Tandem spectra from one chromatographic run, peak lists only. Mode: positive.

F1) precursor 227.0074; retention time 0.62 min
Product m/z,RelativeIntensity
84.080,2
116.070,3
133.034,80
147.050,13
151.045,84
156.050,7
165.060,18
169.133,3
174.060,4
175.080,2
196.996,4
209.092,2
209.129,2
209.166,3
212.991,4
215.006,14
227.006,100

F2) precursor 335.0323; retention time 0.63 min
Product m/z,RelativeIntensity
167.021,2
242.984,21
260.994,100
279.005,7
284.010,4
317.105,3

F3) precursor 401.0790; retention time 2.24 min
Product m/z,RelativeIntensity
233.069,3
277.095,7
321.121,97
322.125,11
401.078,100

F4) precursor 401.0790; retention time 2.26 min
Product m/z,RelativeIntensity
233.069,2
277.095,7
321.121,94
322.124,11
401.078,100

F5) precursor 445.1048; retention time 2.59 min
Product m/z,RelativeIntensity
277.095,2
321.121,3
365.147,62
366.151,9
445.104,100

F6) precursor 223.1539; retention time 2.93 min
Product m/z,RelativeIntensity
59.049,28
69.069,8
73.028,11
81.069,16
87.044,14
89.059,69
95.049,9
99.080,26
103.075,36
107.070,7
117.054,100
129.138,9
131.106,8
135.079,7
143.106,36
145.101,8
147.101,18
149.023,8
149.095,12
163.047,7
163.075,18
163.111,15
177.090,22
191.104,9
205.061,11
205.082,13
205.121,12
205.140,7

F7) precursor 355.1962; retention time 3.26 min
Product m/z,RelativeIntensity
115.074,44
117.054,100
141.065,33
323.166,49
337.176,43

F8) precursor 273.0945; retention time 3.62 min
Product m/z,RelativeIntensity
154.122,3
273.095,100

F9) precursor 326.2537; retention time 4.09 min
Product m/z,RelativeIntensity
55.930,30
59.023,28
66.998,30
140.107,55
147.102,65
180.065,33
190.158,34
199.187,31
204.757,36
208.111,35
252.159,31
290.172,31
308.057,60
308.187,59
309.169,100
321.009,34

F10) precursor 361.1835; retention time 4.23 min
Product m/z,RelativeIntensity
361.147,12
361.183,100

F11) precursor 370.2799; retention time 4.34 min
Product m/z,RelativeIntensity
115.075,95
213.075,53
245.043,53
246.045,50
279.085,100
352.089,53
352.189,65
359.995,66

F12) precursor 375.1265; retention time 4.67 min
Product m/z,RelativeIntensity
375.127,15
375.162,100

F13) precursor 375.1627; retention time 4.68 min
Product m/z,RelativeIntensity
375.126,10
375.162,100
375.195,9

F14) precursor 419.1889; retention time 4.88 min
Product m/z,RelativeIntensity
419.150,22
419.191,100

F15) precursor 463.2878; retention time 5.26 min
Product m/z,RelativeIntensity
463.215,43
463.285,100

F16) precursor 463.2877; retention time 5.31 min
Product m/z,RelativeIntensity
463.229,49
463.282,100
463.366,4
463.402,3

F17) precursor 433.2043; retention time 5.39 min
Product m/z,RelativeIntensity
257.164,35
331.207,39
361.218,100
375.198,57

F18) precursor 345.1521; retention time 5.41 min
Product m/z,RelativeIntensity
272.184,1
310.199,1
328.153,1
328.190,1
345.149,100

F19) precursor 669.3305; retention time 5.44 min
Product m/z,RelativeIntensity
669.327,100

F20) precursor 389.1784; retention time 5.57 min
Product m/z,RelativeIntensity
389.175,100
389.213,47
389.249,20

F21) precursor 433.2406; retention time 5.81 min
Product m/z,RelativeIntensity
148.111,100

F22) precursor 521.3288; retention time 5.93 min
Product m/z,RelativeIntensity
521.259,11
521.328,100

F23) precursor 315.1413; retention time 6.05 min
Product m/z,RelativeIntensity
314.015,1
314.102,2
315.109,4
315.140,100
315.208,2

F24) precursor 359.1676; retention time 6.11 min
Product m/z,RelativeIntensity
287.182,1
359.168,100

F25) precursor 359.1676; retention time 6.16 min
Product m/z,RelativeIntensity
359.167,34
359.203,100

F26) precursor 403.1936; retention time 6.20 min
Product m/z,RelativeIntensity
403.191,100
403.230,14

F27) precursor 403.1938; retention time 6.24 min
Product m/z,RelativeIntensity
403.190,100
403.229,23

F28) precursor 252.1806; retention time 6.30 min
Product m/z,RelativeIntensity
220.132,100

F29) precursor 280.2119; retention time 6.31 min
Product m/z,RelativeIntensity
212.025,54
236.026,79
236.077,48
260.024,100
262.177,60
264.018,90
278.034,47

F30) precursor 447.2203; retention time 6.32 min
Product m/z,RelativeIntensity
447.209,39
447.295,100

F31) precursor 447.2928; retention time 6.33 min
Product m/z,RelativeIntensity
447.210,50
447.296,100

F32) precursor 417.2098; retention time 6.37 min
Product m/z,RelativeIntensity
289.125,3
345.187,34
407.996,1
417.204,100

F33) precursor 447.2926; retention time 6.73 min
Product m/z,RelativeIntensity
446.280,20
447.291,100

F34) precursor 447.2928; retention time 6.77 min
Product m/z,RelativeIntensity
446.281,12
447.210,24
447.293,100

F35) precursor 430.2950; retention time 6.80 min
Product m/z,RelativeIntensity
50.990,32
70.093,40
96.092,41
115.075,73
222.975,42
256.006,43
347.151,44
405.221,62
412.247,100
412.284,77

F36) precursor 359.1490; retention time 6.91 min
Product m/z,RelativeIntensity
358.067,1
358.198,1
358.235,3
358.273,3
359.080,17
359.169,8
359.202,100
359.240,77

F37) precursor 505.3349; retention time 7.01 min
Product m/z,RelativeIntensity
505.262,21
505.331,100

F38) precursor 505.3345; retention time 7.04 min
Product m/z,RelativeIntensity
505.264,10
505.334,100

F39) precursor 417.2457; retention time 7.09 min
Product m/z,RelativeIntensity
417.195,49
417.250,100

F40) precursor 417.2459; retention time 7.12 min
Product m/z,RelativeIntensity
416.054,1
416.115,1
417.203,100
417.255,52

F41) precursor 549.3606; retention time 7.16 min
Product m/z,RelativeIntensity
549.280,37
549.363,100

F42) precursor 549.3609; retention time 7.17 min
Product m/z,RelativeIntensity
549.282,26
549.362,100

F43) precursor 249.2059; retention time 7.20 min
Product m/z,RelativeIntensity
175.112,31
189.128,34
221.060,31
229.066,100
243.080,59

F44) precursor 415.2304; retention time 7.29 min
Product m/z,RelativeIntensity
415.229,100

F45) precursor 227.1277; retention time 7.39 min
Product m/z,RelativeIntensity
108.080,100

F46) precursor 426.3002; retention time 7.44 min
Product m/z,RelativeIntensity
90.054,15
172.096,10
213.163,7
227.178,7
241.191,5
295.238,7
309.254,6
319.240,19
337.251,77
426.303,100

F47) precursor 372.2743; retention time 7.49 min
Product m/z,RelativeIntensity
371.075,14
372.092,100
372.247,8
372.288,7

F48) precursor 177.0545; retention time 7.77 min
Product m/z,RelativeIntensity
176.062,22
177.068,100
177.089,12
177.127,7

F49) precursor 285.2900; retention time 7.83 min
Product m/z,RelativeIntensity
240.231,100
285.289,100

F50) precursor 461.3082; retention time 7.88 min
Product m/z,RelativeIntensity
460.258,15
461.308,100

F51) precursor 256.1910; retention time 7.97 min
Product m/z,RelativeIntensity
86.015,12
110.015,13
112.031,9
126.046,17
136.030,23
150.046,18
160.030,52
174.046,11
184.030,61
188.025,34
192.019,16
196.030,29
198.046,19
208.030,96
212.025,83
214.217,12
216.020,11
220.030,44
226.041,74
228.138,10
230.036,18
232.028,16
233.038,13
234.031,20
236.025,100
240.020,58
244.030,14
254.036,18

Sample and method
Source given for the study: environmental samples
Mass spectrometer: LTQ Orbitrap Elite
Sample: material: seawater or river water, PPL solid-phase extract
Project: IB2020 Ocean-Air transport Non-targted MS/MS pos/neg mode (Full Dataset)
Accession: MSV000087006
